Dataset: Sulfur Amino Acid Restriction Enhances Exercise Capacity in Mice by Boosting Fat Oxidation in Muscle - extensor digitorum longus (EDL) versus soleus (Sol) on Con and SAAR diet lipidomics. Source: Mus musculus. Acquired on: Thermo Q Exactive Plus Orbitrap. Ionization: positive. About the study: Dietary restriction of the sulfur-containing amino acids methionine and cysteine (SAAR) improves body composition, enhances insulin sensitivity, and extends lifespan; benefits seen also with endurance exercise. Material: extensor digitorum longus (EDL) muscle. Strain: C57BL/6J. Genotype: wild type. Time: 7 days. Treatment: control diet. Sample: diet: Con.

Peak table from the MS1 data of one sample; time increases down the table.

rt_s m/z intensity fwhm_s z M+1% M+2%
1069 750.660 2.2e5 7 - - -
1070 641.303 8.2e5 194 - - -
1070 670.598 6.2e5 10 1 48 -
1070 699.548 4.9e5 8 1 50 -
1070 300.232 4.6e5 15 - - -
1070 713.568 4.5e5 10 1 51 -
1070 699.594 4.5e5 10 - - -
1070 947.846 3.9e5 56 - - -
1070 934.842 3.3e5 14 1 71 -
1070 808.584 2.7e5 20 - - -
1070 314.247 2.7e5 20 - - -
1070 844.680 2.5e5 7 - - -
1070 572.525 2.4e5 17 - - -
1072 918.775 9.3e5 13 1 63 -
1072 786.652 7.1e5 8 1 55 -
1072 758.629 4.8e5 15 1 41 -
1072 800.669 3.6e5 8 - - -
1072 369.351 2.5e5 17 - - -
1072 649.660 2.3e5 34 - - -
1073 900.742 1.4e6 11 1 57 -
1073 896.748 7.8e5 11 - - -
1073 843.705 6.8e5 13 1 44 -
1073 842.701 6.2e5 8 - - -
1073 665.597 5.9e5 120 - - -
1073 885.715 5.0e5 13 - - -
1073 950.838 3.9e5 11 1 65 -
1073 829.727 3.6e5 17 1 64 -
1073 893.722 2.7e5 38 1 61 -
1073 876.766 2.3e5 50 - - -
1075 804.706 1.3e6 10 1 51 -
1075 910.749 9.8e5 14 1 59 -
1075 762.661 3.0e5 7 - - -
1076 696.614 2.1e6 10 1 42 -
1076 602.493 1.5e6 20 1 43 -
1076 962.838 1.1e6 18 1 66 -
1076 956.790 7.3e5 27 1 74 -
1076 816.705 6.1e5 8 1 62 -
1076 255.210 2.5e5 20 - - -
1076 601.519 2.3e5 43 - - -
1077 988.853 1.9e6 14 1 60 24
1077 936.817 3.8e5 31 - - -
1077 522.561 3.1e5 8 - - -
1077 930.811 3.1e5 20 1 68 -
1077 943.815 2.8e5 43 - - -
1077 272.245 2.3e5 38 - - -
1079 860.733 1.5e6 24 1 71 -
1079 911.730 1.4e6 11 1 54 -
1079 976.854 8.6e5 13 1 62 22
1079 871.738 5.4e5 13 1 63 -
1079 798.639 3.6e5 11 1 47 -
1079 784.646 2.6e5 15 - - -
1079 666.675 2.3e5 10 - - -
1079 437.471 2.3e5 17 - - -
1079 944.792 2.2e5 8 - - -
1080 869.722 6.6e5 14 - - -
1080 626.572 6.2e5 11 1 41 -
1080 636.665 4.5e5 14 1 51 -
1080 790.837 4.2e5 10 1 61 -
1080 746.629 4.0e5 11 1 45 -
1080 856.746 4.0e5 17 - - -
1080 962.678 3.8e5 8 1 73 -
1080 878.780 3.0e5 24 1 60 -
1082 954.775 7.2e5 38 - - -
1082 527.482 6.7e5 11 1 38 -
1082 894.776 2.7e5 18 1 62 -
1082 615.497 2.2e5 40 - - -
1083 722.629 1.6e6 10 1 46 -
1083 937.746 1.4e6 14 1 66 -
1083 570.545 3.9e5 8 - - -
1084 960.822 1.6e6 14 1 65 -
1084 897.753 5.8e5 21 1 67 -
1084 969.833 4.5e5 17 - - -
1084 964.909 3.1e5 211 - - -
1084 705.602 3.0e5 7 - - -
1084 553.519 2.7e5 7 - - -
1084 795.474 2.2e5 10 - - -
1086 840.765 1.2e6 17 1 56 23
1086 583.425 6.8e5 10 1 47 -
1086 842.665 5.7e5 8 1 56 -
1086 956.827 5.4e5 15 1 61 -
1086 740.676 5.3e5 8 1 48 -
1086 942.812 4.2e5 46 - - -
1086 980.791 3.8e5 27 1 79 -
1086 611.597 3.6e5 7 - - -
1086 768.709 3.5e5 11 - - -
1086 678.676 3.3e5 10 1 43 -
1087 863.752 1.8e6 32 - - -
1087 883.779 1.2e6 13 1 33 -
1087 754.692 1.2e6 8 1 47 -
1087 970.843 5.2e5 41 - - -
1087 895.738 5.0e5 17 - - -
1087 584.561 4.5e5 8 - - -
1087 904.796 3.6e5 20 1 61 -
1087 529.461 3.5e5 10 - - -
1087 551.503 2.8e5 20 - - -
1087 340.348 2.3e5 166 - - -
1088 920.792 5.3e5 17 1 70 -
1088 946.843 5.3e5 60 - - -
1088 637.613 4.4e5 7 - - -
1088 964.851 2.9e5 31 1 68 -
1088 654.638 2.3e5 15 - - -
1090 766.691 1.9e6 10 1 52 -
1090 948.858 7.1e5 15 1 60 -
1090 748.644 7.0e5 17 1 45 -
1090 982.842 4.0e5 13 1 57 -
1090 968.827 3.8e5 15 - - -
1090 922.843 3.2e5 27 1 69 -
1090 849.754 3.1e5 17 - - -
1090 906.811 3.1e5 24 - - -
1090 936.858 2.9e5 10 1 48 -
1090 991.872 2.7e5 27 - - -
1090 411.346 2.7e5 11 - - -
1090 819.530 2.4e5 18 - - -
1090 975.877 2.3e5 32 - - -
1090 586.540 2.3e5 20 - - -
1090 679.716 2.3e5 45 - - -
1091 792.707 2.0e6 14 1 57 -
1091 794.723 1.4e6 10 1 53 -
1091 958.807 9.7e5 15 1 74 -
1091 577.519 5.1e5 14 1 43 -
1091 608.634 4.5e5 22 1 50 -
1091 888.708 4.3e5 11 1 63 -
1091 739.665 3.8e5 7 - - -
1091 715.584 3.7e5 8 1 53 -
1091 761.678 2.9e5 27 - - -
1091 830.770 2.5e5 128 - - -
1093 591.607 4.1e5 24 - - -
1093 283.263 2.8e5 162 - - -
1093 680.691 2.6e5 14 - - -
1094 522.560 5.6e5 8 - - -
1094 622.650 5.1e5 28 1 54 -
1094 816.719 3.5e5 21 - - -
1094 974.873 3.4e5 32 - - -
1094 437.362 3.4e5 8 - - -
1094 913.746 3.2e5 11 1 57 -
1094 946.807 3.2e5 21 1 58 -
1094 598.555 2.8e5 8 - - -
1094 745.506 2.2e5 36 - - -
1095 790.730 2.0e6 131 1 23 -
1095 800.668 1.3e6 10 1 67 24
1095 681.419 1.0e6 10 1 51 29
1095 528.477 8.3e5 8 1 29 -
1095 772.636 8.3e5 8 1 60 -
1095 646.931 7.3e5 10 - - -
1095 511.451 5.5e5 8 1 46 -
1095 764.676 4.9e5 6 1 63 -
1095 669.439 4.3e5 10 - - -
1095 781.758 3.9e5 95 - - -
1095 939.761 3.9e5 17 - - -
1095 399.177 3.8e5 136 - - -
1095 655.494 2.6e5 21 - - -
1095 625.587 2.4e5 171 - - -
1095 808.575 2.3e5 20 - - -
1097 784.729 2.1e6 31 - - -
1097 806.722 1.7e6 11 1 57 17
1097 539.482 1.1e6 8 1 44 -
1097 818.721 9.1e5 10 1 47 -
1097 944.827 6.6e5 42 1 67 -
1097 647.982 6.3e5 10 1 37 -
1097 821.742 5.3e5 13 - - -
1097 692.727 5.2e5 25 1 58 -
1097 774.660 4.8e5 15 1 60 -
1097 763.561 4.3e5 15 - - -
1097 741.599 4.1e5 10 1 53 -
1097 790.704 3.7e5 21 - - -
1097 708.512 3.4e5 13 - - -
1097 556.508 3.2e5 7 - - -
1097 584.540 2.8e5 6 - - -
1097 845.721 2.4e5 7 - - -
1098 810.660 2.2e5 17 - - -
1100 918.812 1.8e6 27 1 66 -
1100 525.466 1.7e6 10 1 38 -
1100 891.568 1.1e6 11 1 40 -
1100 542.493 4.0e5 10 - - -
1100 605.623 3.9e5 27 1 42 -
1100 814.445 3.8e5 10 1 46 -
1100 812.488 3.0e5 10 - - -
1100 865.553 3.0e5 14 - - -
1100 698.628 2.4e5 10 - - -
1101 837.521 8.8e5 14 1 41 -
1102 832.738 8.4e5 14 1 54 -
1102 627.463 6.6e5 17 1 52 -
1102 828.699 6.0e5 8 1 65 -
1102 871.738 5.5e5 13 - - -
1102 958.843 5.3e5 20 1 79 -
1102 815.686 4.7e5 8 - - -
1102 727.578 4.4e5 8 1 58 -
1102 613.271 3.1e5 193 - - -
1102 710.594 2.9e5 17 - - -
1102 816.754 2.6e5 94 - - -
1102 936.766 2.4e5 13 - - -
1102 441.224 2.3e5 84 - - -
1102 940.765 2.1e5 11 - - -
1104 418.258 1.5e6 185 1 27 -
1104 724.645 7.5e5 11 1 39 -
1104 556.530 5.2e5 8 1 41 -
1104 600.556 2.5e5 22 - - -
1104 836.676 2.2e5 10 - - -
1105 844.738 7.2e5 17 1 64 -
1105 300.232 5.5e5 8 - - -
1105 255.210 2.2e5 7 - - -
1107 394.222 2.0e6 144 - - -
1107 436.269 1.2e6 147 1 28 -
1107 960.822 1.1e6 13 1 64 -
1107 484.269 8.1e5 147 - - -
1107 901.683 5.7e5 10 1 65 -
1107 988.788 5.3e5 8 1 83 -
1107 972.859 4.8e5 52 1 67 -
1107 971.846 3.5e5 39 - - -
1107 451.487 3.2e5 10 - - -
1107 265.252 3.2e5 196 - - -
1107 934.841 3.1e5 28 1 70 -
1107 467.262 2.8e5 169 - - -
1108 758.569 1.6e6 6 1 45 -
1108 782.570 1.6e6 6 1 47 -
1108 760.586 1.5e6 6 1 50 -
1108 812.675 9.7e5 14 1 67 -
1108 732.554 6.4e5 7 - - -
1108 734.570 4.5e5 6 - - -
1108 786.600 4.0e5 7 - - -
1108 314.247 3.3e5 8 - - -
1108 892.723 3.1e5 13 1 72 -
1108 862.693 2.5e5 8 - - -
1108 974.773 2.2e5 6 - - -
1109 376.211 1.9e6 144 - - -
1109 750.660 1.2e6 13 1 60 -
1109 870.754 7.7e5 11 1 65 -
1109 777.718 3.9e5 186 - - -
1109 832.882 2.9e5 18 1 70 -
1109 869.799 2.4e5 13 - - -
1109 642.306 2.4e5 193 - - -
1111 858.754 6.2e5 11 1 71 -
1111 654.603 4.2e5 10 - - -
1111 833.605 2.5e5 8 - - -
1112 894.810 1.1e6 31 1 60 18
1112 782.723 3.6e5 11 1 44 -
1112 540.535 3.5e5 10 - - -
1112 960.857 2.9e5 27 - - -
1114 794.724 8.2e5 13 1 64 19
1114 607.493 7.1e5 8 1 49 -
1114 642.482 4.0e5 20 - - -
1115 572.540 1.6e6 13 1 41 -
1115 776.676 1.1e6 15 1 51 -
1115 808.739 9.3e5 13 1 58 21
1115 968.911 5.1e5 13 1 79 -
1115 951.883 3.5e5 10 1 82 -
1115 465.503 3.4e5 25 - - -
1115 910.727 3.2e5 14 1 83 -
1115 482.529 3.0e5 7 - - -
1116 854.701 1.8e6 10 1 59 34
1116 884.712 1.4e6 10 1 63 20
1116 535.378 1.3e6 8 1 38 -
1116 713.550 1.3e6 11 1 52 -
1116 603.440 1.1e6 11 1 50 -
1116 523.378 8.0e5 8 1 33 -
1116 591.440 7.2e5 8 1 37 -
1116 441.299 7.2e5 8 - - -
1116 659.503 7.1e5 8 1 45 -
1116 399.252 7.0e5 11 1 29 -
1116 828.685 6.7e5 10 1 69 -
1116 811.915 6.6e5 7 1 73 -
1116 455.315 6.4e5 8 1 30 -
1116 777.616 5.8e5 8 1 44 -
1116 598.576 5.3e5 8 - - -
1116 833.585 5.1e5 10 - - -
1116 922.729 5.0e5 10 1 87 -
1116 763.603 4.9e5 7 - - -
1116 739.566 4.0e5 8 1 48 -
1116 507.346 4.0e5 7 - - -
1116 581.549 3.9e5 8 - - -
1116 918.740 3.8e5 17 1 72 -
1116 555.513 3.6e5 10 - - -
1116 699.534 3.1e5 10 - - -
1116 327.304 3.1e5 10 - - -
1116 575.409 3.0e5 8 - - -
1116 599.555 2.9e5 8 - - -
1116 319.190 2.7e5 8 - - -
1116 834.718 2.6e5 13 - - -
1116 590.426 2.3e5 40 - - -
1116 617.456 2.3e5 6 - - -
1118 853.680 1.7e6 10 1 47 69
1118 891.696 1.7e6 11 1 64 22
1118 645.487 1.3e6 8 1 46 -
1118 467.315 1.0e6 8 1 36 -
1118 826.668 1.0e6 11 1 58 -
1118 577.425 9.8e5 8 1 39 -
1118 641.478 8.3e5 18 - - -
1118 532.411 8.3e5 229 - - -
1118 509.362 7.7e5 10 1 43 -
1118 671.502 7.2e5 8 1 39 -
1118 920.827 7.0e5 38 1 78 -
1118 926.721 5.5e5 10 1 67 -
1118 331.190 5.2e5 8 - - -
1118 936.742 4.5e5 10 1 88 -
1118 263.127 3.8e5 8 - - -
1118 545.507 3.7e5 8 - - -
1118 940.738 3.5e5 10 - - -
1118 905.714 3.3e5 8 - - -
1118 373.237 3.2e5 10 - - -
1118 477.445 3.0e5 6 - - -
1118 251.127 3.0e5 11 - - -
1118 481.330 2.8e5 7 - - -
1119 838.690 1.4e6 18 1 63 -
1119 813.390 5.2e5 10 1 58 -
1119 619.638 3.3e5 28 - - -
1119 273.257 2.8e5 27 - - -
1119 387.252 2.6e5 8 - - -
1119 904.796 2.4e5 15 - - -
1121 802.692 1.3e6 17 1 54 -
1121 793.711 4.5e5 6 - - -
1122 820.737 1.6e6 17 1 59 -
1122 611.456 6.9e5 8 1 35 -
1122 836.734 3.0e5 10 - - -
1122 637.669 2.1e5 25 - - -
1123 769.632 5.7e5 10 1 36 -
1123 650.680 5.3e5 20 1 48 -
1123 944.754 5.1e5 14 1 53 -
1123 726.660 3.5e5 14 - - -
1123 633.654 3.3e5 28 - - -
1123 885.773 2.3e5 14 - - -
1123 612.592 2.3e5 14 - - -
1125 800.668 7.6e5 8 1 54 -
1125 550.592 5.9e5 10 - - -
1125 519.441 4.9e5 20 - - -
1125 637.696 2.5e5 6 - - -
1126 710.592 2.2e5 25 - - -
1128 828.706 1.5e6 18 1 68 -
1128 795.646 1.3e6 8 1 55 15
1128 865.552 5.4e5 13 1 42 -
1128 720.759 5.1e5 40 1 57 -
1128 832.738 4.4e5 15 - - -
1128 896.769 3.7e5 17 1 74 -
1128 493.425 2.8e5 17 - - -
1128 845.662 2.2e5 13 - - -
1129 752.676 1.3e6 13 1 47 -
1129 919.599 5.2e5 13 1 54 -
1130 556.508 7.2e5 10 1 44 -
1130 584.540 4.6e5 7 - - -
1130 539.482 4.5e5 7 - - -
1130 512.300 4.2e5 201 - - -
1130 592.508 4.0e5 32 - - -
1130 910.785 4.0e5 18 - - -
1130 852.707 3.2e5 15 1 68 -
1130 419.242 3.0e5 28 - - -
1130 626.588 2.8e5 11 - - -
1132 655.494 1.1e6 15 1 43 -
1132 567.513 1.1e6 8 1 43 -
1132 929.714 8.2e5 8 1 73 26
1132 359.204 7.3e5 31 - - -
1132 804.779 5.7e5 10 1 67 -
1132 914.722 2.7e5 15 1 72 -
1132 593.512 2.7e5 27 - - -
1132 946.742 2.5e5 8 - - -
1132 763.703 2.4e5 46 - - -
1133 854.722 1.6e6 18 1 61 -
1133 584.561 9.9e5 10 1 44 -
1133 466.258 7.6e5 158 - - -
1133 922.785 6.9e5 17 1 76 -
1133 251.164 3.8e5 151 - - -
1133 874.930 3.0e5 20 1 72 -
1133 485.272 2.6e5 161 - - -
1135 920.753 1.7e6 14 1 62 -
1135 553.498 1.7e6 8 1 41 -
1135 783.672 1.3e6 80 1 61 -
1135 464.373 1.1e6 193 1 35 -
1135 797.687 9.4e5 27 1 61 -
1135 820.719 5.1e5 10 - - -
1135 570.524 4.9e5 10 1 54 -
1135 395.225 4.5e5 143 - - -
1135 377.215 4.1e5 145 - - -
1135 937.804 3.5e5 25 - - -
1135 647.669 2.6e5 35 - - -
1135 930.774 2.6e5 8 - - -
1135 817.450 2.4e5 7 - - -
1135 761.678 2.4e5 38 - - -
1135 834.599 2.3e5 31 - - -
1135 283.263 2.2e5 47 - - -
1136 478.316 1.2e6 199 1 34 -
1136 810.755 6.9e5 11 1 59 -
1136 858.753 5.4e5 13 - - -
1136 869.736 5.3e5 11 - - -
1136 949.804 5.1e5 18 - - -
1136 796.738 4.0e5 6 - - -
1136 418.222 3.8e5 28 - - -
1136 757.701 2.3e5 22 - - -
1137 871.677 3.6e5 17 1 59 -
1137 878.722 3.2e5 17 - - -
1137 879.726 2.9e5 10 - - -
1139 940.738 6.4e5 18 1 62 -
1139 479.518 4.6e5 21 - - -
1140 847.677 2.0e6 10 1 59 14
1140 850.782 2.0e6 13 1 62 17
1140 946.769 1.3e6 13 1 57 -
1140 948.801 6.7e5 18 - - -
1140 771.646 5.9e5 7 1 50 -
1140 664.696 4.3e5 31 - - -
1140 571.471 3.5e5 15 - - -
1140 808.738 3.5e5 10 1 70 -
1140 908.752 2.8e5 7 - - -
1140 496.545 2.7e5 7 - - -
